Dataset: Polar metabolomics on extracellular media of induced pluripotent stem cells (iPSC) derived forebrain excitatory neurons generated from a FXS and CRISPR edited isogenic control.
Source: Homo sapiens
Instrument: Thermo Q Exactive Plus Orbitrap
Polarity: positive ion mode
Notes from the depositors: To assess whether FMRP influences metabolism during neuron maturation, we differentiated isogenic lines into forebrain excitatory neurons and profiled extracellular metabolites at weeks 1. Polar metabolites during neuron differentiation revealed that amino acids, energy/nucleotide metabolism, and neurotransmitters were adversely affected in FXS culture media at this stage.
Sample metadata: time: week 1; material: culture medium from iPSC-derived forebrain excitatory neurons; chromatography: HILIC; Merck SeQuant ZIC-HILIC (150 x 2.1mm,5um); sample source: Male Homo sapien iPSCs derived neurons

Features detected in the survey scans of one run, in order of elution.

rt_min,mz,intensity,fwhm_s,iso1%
12.79,212.106,1.2e5,29,-
12.79,267.113,8.3e4,25,-
12.79,423.183,8.2e4,19,-
12.79,212.087,6.2e4,27,-
12.79,215.094,5.1e4,30,-
12.79,402.164,5.0e4,22,-
12.79,393.139,3.7e4,20,-
12.79,168.102,3.6e4,6,-
12.79,93.045,3.4e4,42,-
12.79,289.053,3.4e4,17,-
12.79,349.138,3.2e4,13,-
12.79,130.093,2.9e4,7,-
12.81,209.075,1.9e5,35,-
12.81,521.235,4.3e4,14,-
12.81,265.045,3.5e4,33,-
12.81,106.051,2.6e4,17,-
12.81,368.221,2.3e4,12,-
12.83,104.071,4.0e5,91,-
12.83,311.035,5.2e4,27,-
12.83,208.170,3.1e4,12,-
12.83,184.133,3.1e4,16,-
12.83,75.103,2.7e4,19,-
12.83,74.077,2.6e4,132,-
12.83,364.220,2.3e4,12,-
12.86,82.066,7.9e4,23,-
12.86,266.079,6.0e4,32,-
12.86,111.044,4.1e4,52,-
12.86,283.036,2.7e4,20,-
12.91,128.071,5.0e5,39,11
12.91,105.954,3.1e4,30,-
12.93,120.091,5.0e4,14,-
12.93,143.049,3.0e4,29,-
12.93,283.043,3.0e4,13,-
12.93,100.025,2.9e4,16,-
12.93,315.039,2.9e4,19,-
12.93,195.138,2.7e4,16,-
12.93,130.162,2.3e4,10,-
12.95,131.086,4.6e5,19,-
12.95,124.041,1.4e5,14,-
12.95,235.913,6.8e4,81,-
12.98,118.083,7.2e4,12,-
12.98,128.107,4.1e4,170,-
12.98,152.082,3.5e4,25,-
12.98,103.055,3.0e4,16,-
12.98,190.134,2.0e4,9,-
13.00,120.081,3.9e5,115,-
13.00,179.154,9.0e4,43,-
13.00,181.097,2.9e4,23,-
13.00,170.093,2.6e4,16,-
13.00,164.107,2.4e4,22,-
13.03,111.056,2.5e5,33,-
13.03,168.102,3.6e4,10,-
13.03,137.082,2.7e4,19,-
13.03,239.932,2.6e4,13,-
13.03,238.144,2.5e4,9,-
13.05,185.128,2.6e4,17,-
13.05,241.180,2.6e4,12,-
13.05,128.144,2.5e4,14,-
13.07,70.066,3.9e5,9,-
13.07,182.085,1.0e5,13,-
13.07,234.918,2.8e4,13,-
13.07,167.082,2.6e4,12,-
13.07,212.033,2.6e4,23,-
13.10,179.118,3.2e4,17,-
13.10,275.091,2.4e4,17,-
13.12,175.111,2.6e5,12,-
13.12,157.108,7.3e4,12,-
13.12,223.954,3.2e4,26,-
13.12,429.279,3.0e4,32,-
13.12,171.959,3.0e4,27,-
13.12,119.093,2.2e4,9,-
13.15,292.198,1.4e5,17,-
13.15,175.095,9.1e4,10,-
13.15,175.140,6.6e4,9,-
13.15,208.170,3.2e4,16,-
13.15,118.073,3.1e4,9,-
13.15,142.052,3.0e4,27,-
13.15,213.123,2.7e4,12,-
13.15,123.081,2.3e4,25,-
13.17,368.196,6.1e4,26,-
13.17,175.143,4.6e4,13,-
13.17,192.102,3.1e4,109,-
13.17,160.133,2.9e4,122,-
13.17,295.078,2.4e4,14,-
13.17,398.264,2.2e4,12,-
13.19,237.081,1.3e5,27,-
13.19,198.104,6.8e4,25,-
13.19,180.074,4.0e4,20,-
13.19,194.137,2.8e4,23,-
13.19,181.134,2.7e4,14,-
13.19,108.056,2.5e4,14,-
13.19,335.196,2.4e4,12,-
13.22,70.066,4.0e5,13,-
13.22,254.092,1.3e5,25,-
13.22,388.202,6.1e4,26,-
13.22,147.984,5.5e4,54,-
13.22,259.075,5.0e4,26,-
13.22,392.227,4.5e4,22,-
13.22,340.267,3.4e4,23,-
13.22,146.977,3.0e4,30,-
13.22,326.280,3.0e4,38,-
13.22,188.129,2.6e4,38,-
13.22,146.983,2.6e4,14,-
13.24,238.115,1.9e5,26,-
13.24,349.230,1.6e5,16,-
13.24,179.090,1.3e5,23,-
13.24,157.108,1.2e5,13,-
13.24,180.136,8.0e4,22,-
13.24,393.194,6.5e4,14,-
13.24,241.065,4.1e4,22,-
13.24,209.128,3.7e4,205,-
13.24,253.058,3.5e4,19,-
13.24,165.102,3.4e4,42,-
13.24,240.113,3.3e4,13,-
13.24,415.176,3.2e4,10,-
13.24,83.050,3.1e4,12,-
13.24,343.045,2.9e4,13,-
13.24,283.165,2.6e4,20,-
13.24,339.041,2.5e4,14,-
13.24,119.093,2.3e4,26,-
13.27,118.092,3.9e4,42,-
13.27,138.055,3.1e4,9,-
13.27,213.075,3.0e4,20,-
13.27,200.165,2.6e4,17,-
13.29,371.212,1.5e5,16,-
13.29,175.098,1.1e5,12,-
13.29,114.103,7.1e4,26,-
13.29,233.915,7.0e4,61,-
13.29,103.956,6.5e4,98,-
13.29,175.045,5.2e4,27,-
13.29,159.096,4.8e4,20,-
13.29,371.200,4.8e4,16,-
13.29,317.047,4.1e4,26,-
13.29,393.182,3.5e4,16,-
13.32,95.061,4.7e5,20,-
13.32,175.127,3.6e5,25,-
13.32,219.083,3.6e5,26,-
13.32,175.131,8.7e4,30,-
13.32,175.103,7.2e4,12,-
13.32,120.091,5.3e4,54,-
13.32,135.077,3.9e4,127,-
13.32,235.048,3.1e4,13,-
13.32,137.107,2.8e4,12,-
13.32,117.139,2.8e4,14,-
13.32,312.083,2.6e4,19,-
13.32,147.116,2.3e4,16,-
13.32,107.049,2.0e4,25,-
13.34,128.071,4.1e5,87,-
13.34,276.074,5.7e4,25,-
13.34,131.129,5.5e4,40,-
13.34,105.074,3.3e4,46,-
13.34,241.179,3.2e4,13,-
13.34,103.055,3.2e4,23,-
13.34,134.071,3.0e4,45,-
13.34,278.203,2.5e4,19,-
13.34,167.093,1.9e4,14,-
13.36,277.073,4.7e4,30,-
13.36,154.098,3.1e4,51,-
13.39,100.112,4.4e5,26,-
13.39,70.066,3.7e5,6,-
13.39,175.113,3.3e5,19,-
13.39,74.100,9.3e4,20,-
13.39,317.059,7.1e4,25,-
13.39,275.040,3.5e4,20,-
13.39,167.107,3.0e4,32,-
13.39,171.117,2.8e4,10,-
13.39,203.121,2.8e4,20,-
13.39,138.103,2.6e4,7,-
13.41,110.072,3.3e5,46,-
13.41,118.082,8.1e4,41,-
13.41,220.086,3.6e4,19,-
13.41,106.051,2.0e4,9,-
13.44,164.107,2.8e4,25,-
13.44,130.162,2.0e4,14,-
13.46,175.112,2.0e5,13,-
13.46,242.175,3.2e4,20,-
13.46,159.100,3.0e4,48,-
13.46,184.133,2.6e4,20,-
13.46,129.070,2.1e4,13,-
13.46,146.154,2.1e4,14,-
13.48,113.091,5.2e4,52,-
13.48,238.180,3.6e4,97,-
13.48,110.097,2.4e4,7,-
13.48,187.108,2.4e4,20,-
13.48,118.099,2.1e4,10,-
13.51,213.123,2.6e4,16,-
13.53,105.954,3.6e4,49,-
13.53,147.076,3.3e4,48,-
13.53,198.906,2.8e4,44,-
13.53,160.116,2.6e4,78,-
13.53,83.050,2.6e4,28,-
13.53,115.055,2.5e4,14,-
13.53,198.001,1.8e4,14,-
13.56,111.075,3.0e4,42,-
13.56,181.122,2.4e4,6,-
13.58,128.954,4.1e5,43,-
13.58,137.082,3.2e4,73,-
13.58,140.071,2.8e4,48,-
13.58,158.137,2.5e4,13,-
13.58,286.237,2.0e4,12,-
13.60,95.061,4.3e5,14,-
13.60,111.056,2.2e5,16,-
13.60,229.166,8.9e4,36,-
13.60,203.184,2.7e4,57,-
13.60,106.052,2.6e4,13,-
13.60,85.051,2.5e4,10,-
13.60,146.137,2.0e4,12,-
13.65,74.061,2.4e5,7,-
13.68,247.176,4.7e4,39,-
13.68,291.069,4.0e4,9,-
13.68,145.108,3.6e4,52,-
13.68,134.071,3.2e4,10,-
13.68,234.149,2.6e4,25,-
13.68,196.133,2.2e4,10,-
13.70,94.046,2.7e4,38,-
13.70,194.137,2.5e4,28,-
13.70,165.071,2.1e4,16,-
13.72,186.912,3.5e4,128,-
13.72,149.013,3.2e4,38,-
13.72,291.640,3.1e4,10,-
13.72,118.092,3.1e4,84,-
13.72,118.073,2.9e4,36,-
13.72,274.057,2.2e4,16,-
13.72,108.081,2.1e4,10,-
13.72,251.200,1.8e4,10,-
13.75,138.103,2.4e4,12,-
13.75,257.930,2.4e4,39,-
13.75,147.065,2.3e4,33,-
13.77,74.061,2.1e5,10,-
13.77,159.076,1.9e4,15,-
13.77,114.094,1.8e4,13,-
13.80,81.070,2.8e4,36,-
13.80,242.175,2.6e4,12,-
13.80,261.946,2.3e4,22,-
13.82,187.108,3.1e4,10,-
13.82,235.080,2.4e4,36,-
13.82,223.119,2.4e4,16,-
13.82,126.103,2.4e4,42,-
13.85,74.103,3.2e4,19,-
13.85,162.091,2.6e4,13,-
13.85,185.128,2.6e4,15,-
13.85,224.114,2.4e4,13,-
13.87,220.925,3.3e4,125,-
13.87,200.201,2.1e4,26,-
13.87,191.103,2.1e4,22,-
13.89,95.061,4.5e5,19,-
13.89,170.925,3.3e4,17,-
13.89,84.056,2.5e4,73,-
13.89,141.091,1.8e4,16,-
13.89,173.992,1.7e4,12,-
13.89,201.123,1.6e4,10,-
13.92,111.044,2.7e4,9,-
13.92,212.986,2.6e4,136,-
13.92,290.034,2.6e4,15,-
13.94,217.950,6.3e4,117,-
13.94,194.940,3.4e4,68,-
13.94,85.051,3.0e4,12,-
13.94,213.123,2.5e4,93,-
13.94,285.181,2.4e4,29,-
13.94,179.118,2.2e4,13,-
13.97,111.056,2.5e5,22,-
13.97,123.092,2.5e4,41,-
13.97,227.102,2.4e4,45,-
13.97,203.107,2.1e4,32,-
13.97,149.082,2.0e4,19,-
13.97,221.017,1.9e4,25,-
14.04,74.090,4.6e4,20,-
14.04,212.033,3.5e4,48,-
14.04,118.073,2.2e4,9,-
14.04,162.076,2.1e4,16,-
14.04,120.093,1.7e4,12,-
14.06,183.169,3.0e4,61,-
14.06,156.150,2.9e4,41,-
14.06,216.066,2.2e4,10,-
14.06,119.049,1.6e4,15,-
14.09,115.123,3.2e5,113,-
14.09,77.071,2.5e4,16,-
14.09,97.085,2.1e4,38,-
14.09,163.033,1.9e4,23,-
14.11,70.066,3.6e5,60,-
14.11,124.041,1.6e5,30,-
14.11,209.129,2.9e4,12,-
14.11,158.137,2.5e4,45,-
14.11,135.077,2.3e4,96,-
14.11,117.960,2.2e4,22,-
14.11,213.215,2.1e4,29,-
14.11,146.092,2.1e4,20,-
14.11,104.037,2.0e4,15,-
14.14,85.077,8.2e4,118,-
14.14,195.138,2.5e4,23,-
14.16,138.103,2.2e4,52,-
14.16,183.029,2.1e4,10,-
14.18,234.918,3.3e4,131,-
14.18,163.098,1.9e4,9,-
14.21,95.061,4.4e5,36,-
14.21,110.072,2.7e5,20,-
14.21,124.042,1.6e5,19,-
14.21,146.154,2.4e4,12,-
14.21,174.113,2.3e4,20,-
14.21,173.993,2.3e4,16,-
14.23,104.071,3.5e5,26,-
14.23,118.082,7.8e4,65,-
14.26,107.049,3.0e4,46,-
14.26,74.118,2.7e4,19,-
14.26,153.066,2.4e4,9,-
14.26,167.107,2.3e4,33,-
14.26,116.962,2.1e4,10,-
14.26,244.902,1.8e4,13,-
14.28,187.108,2.2e4,29,-
14.31,222.921,4.2e4,75,-
14.31,274.057,2.8e4,54,-
14.31,219.989,2.5e4,54,-
14.31,121.065,2.1e4,12,-
14.31,106.052,1.8e4,22,-
14.31,314.269,1.7e4,16,-
14.31,113.110,1.7e4,15,-
14.33,239.932,3.8e4,97,-
14.33,118.075,3.0e4,16,-
14.33,238.144,2.2e4,12,-
14.35,111.056,2.3e5,22,-
14.35,74.091,4.1e4,32,-
14.35,134.071,3.6e4,151,-
14.35,166.098,3.4e4,146,-
14.35,291.069,2.8e4,10,-
14.35,167.082,2.6e4,16,-
14.35,155.107,2.1e4,36,-
14.35,235.181,2.0e4,13,-
14.35,200.165,1.8e4,10,-
14.35,267.174,1.7e4,12,-
14.38,275.091,3.2e4,73,-
14.38,238.898,2.8e4,48,-
14.40,127.098,3.0e5,57,8
14.40,115.123,2.8e5,113,-
14.40,172.146,2.7e4,71,-
14.40,200.201,2.4e4,71,-
14.40,118.069,2.0e4,45,-
14.40,175.115,1.7e4,22,-
14.43,100.112,4.7e5,62,-
14.43,118.082,7.5e4,45,-
14.43,145.108,4.2e4,52,-
14.43,300.645,3.3e4,13,-
14.43,285.200,2.4e4,49,-
14.43,283.165,2.3e4,30,-
14.45,149.071,2.6e4,86,-
14.45,130.032,2.2e4,13,-
14.45,146.154,2.1e4,16,-
14.47,97.065,2.2e4,12,-
14.50,211.952,2.7e4,55,-
14.50,184.133,2.6e4,39,-
14.50,148.087,2.3e4,45,-
14.50,146.060,2.3e4,13,-
14.50,226.904,1.9e4,17,-
14.52,94.046,2.6e4,23,-
14.52,175.144,2.2e4,10,-
14.52,112.059,2.1e4,13,-
14.52,139.075,1.8e4,20,-
14.55,141.051,2.3e5,149,-
14.55,257.930,2.2e4,35,-
14.55,196.133,2.2e4,26,-
14.55,98.080,1.8e4,12,-
14.55,187.108,1.8e4,7,-
14.57,290.034,2.3e4,20,-
14.60,89.080,1.9e5,476,-
14.60,113.060,2.4e4,45,-
14.60,227.200,2.1e4,15,-
14.60,195.138,2.0e4,17,-
14.62,198.906,3.0e4,41,-
14.62,128.144,3.0e4,71,-
14.62,146.092,2.4e4,39,-
14.64,235.080,2.6e4,16,-
14.64,84.064,1.9e4,20,-
14.67,179.118,2.4e4,9,-
14.67,188.107,2.2e4,28,-
14.67,265.112,2.1e4,19,-
14.69,147.065,2.8e4,81,-
14.69,175.131,2.4e4,10,-
14.69,238.898,2.1e4,22,-
14.69,97.085,1.9e4,9,-
14.69,206.190,1.9e4,26,-
14.72,104.071,3.4e5,20,-
14.72,137.082,2.9e4,83,-
14.72,165.102,2.3e4,20,-
14.72,155.107,2.1e4,30,-
14.72,238.144,1.9e4,19,-
14.74,100.112,4.5e5,25,-
14.74,153.066,2.1e4,30,-
14.77,95.061,4.0e5,15,-
14.77,116.962,2.1e4,68,-
14.77,119.093,1.7e4,23,-
14.79,180.138,2.6e4,90,-
14.79,209.154,1.6e4,9,-
14.81,185.129,2.2e4,13,-
14.81,162.091,2.0e4,12,-
14.81,176.107,1.9e4,17,-
14.81,77.071,1.7e4,13,-
14.81,230.139,1.7e4,10,-
14.84,123.081,2.9e4,126,-
14.84,212.033,2.6e4,67,-
14.84,116.127,2.2e4,20,-
14.84,179.118,2.0e4,13,-
